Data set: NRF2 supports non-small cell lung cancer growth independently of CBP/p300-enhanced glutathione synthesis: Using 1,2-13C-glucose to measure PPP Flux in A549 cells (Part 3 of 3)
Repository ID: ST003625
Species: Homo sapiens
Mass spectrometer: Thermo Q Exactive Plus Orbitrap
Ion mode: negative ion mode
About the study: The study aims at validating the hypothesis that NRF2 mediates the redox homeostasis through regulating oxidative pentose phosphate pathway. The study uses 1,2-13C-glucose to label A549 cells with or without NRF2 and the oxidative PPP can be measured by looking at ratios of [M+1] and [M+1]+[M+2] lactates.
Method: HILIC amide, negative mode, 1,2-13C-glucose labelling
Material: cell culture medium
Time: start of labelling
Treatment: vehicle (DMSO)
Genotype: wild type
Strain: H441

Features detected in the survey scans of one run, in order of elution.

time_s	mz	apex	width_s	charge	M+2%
460	76.969	1.4e5	6	-	-
460	94.979	1.3e6	3	1	-
461	142.019	2.5e5	3	-	-
461	364.889	1.0e5	13	-	-
461	172.949	8.0e4	6	-	-
462	76.969	1.4e5	5	-	-
462	243.033	8.8e4	2	-	-
462	172.884	7.4e4	10	-	-
463	94.979	1.3e6	2	-	-
463	123.901	5.9e5	47	-	-
463	136.990	4.6e5	4	-	-
463	125.899	2.1e5	4	-	-
464	155.064	1.1e5	3	-	-
464	116.923	7.3e4	1	-	-
464	377.396	7.1e4	6	-	-
465	61.019	1.5e5	5	-	-
465	137.026	1.1e5	5	-	-
465	116.933	5.2e5	2	-	-
465	154.940	1.0e5	3	-	-
466	60.001	1.3e5	4	-	-
466	116.887	7.7e4	3	-	-
466	116.923	8.1e4	6	-	-
466	94.979	1.3e6	2	-	-
466	96.968	7.8e5	6	-	-
466	169.876	1.1e5	14	-	-
466	125.899	2.0e5	2	-	-
466	116.968	9.6e4	5	-	-
467	155.063	1.1e5	4	-	-
467	173.031	7.1e4	4	-	-
468	123.901	5.9e5	9	-	-
468	142.019	2.8e5	8	-	-
469	154.938	1.1e5	2	-	-
469	117.927	1.3e6	11	-	-
469	114.935	1.1e6	40	-	-
469	140.985	2.2e5	106	-	-
469	116.886	8.8e4	4	-	-
469	116.923	7.7e4	2	-	-
470	94.979	1.4e6	4	1	-
470	125.899	2.4e5	4	-	-
471	117.928	1.1e6	1	-	-
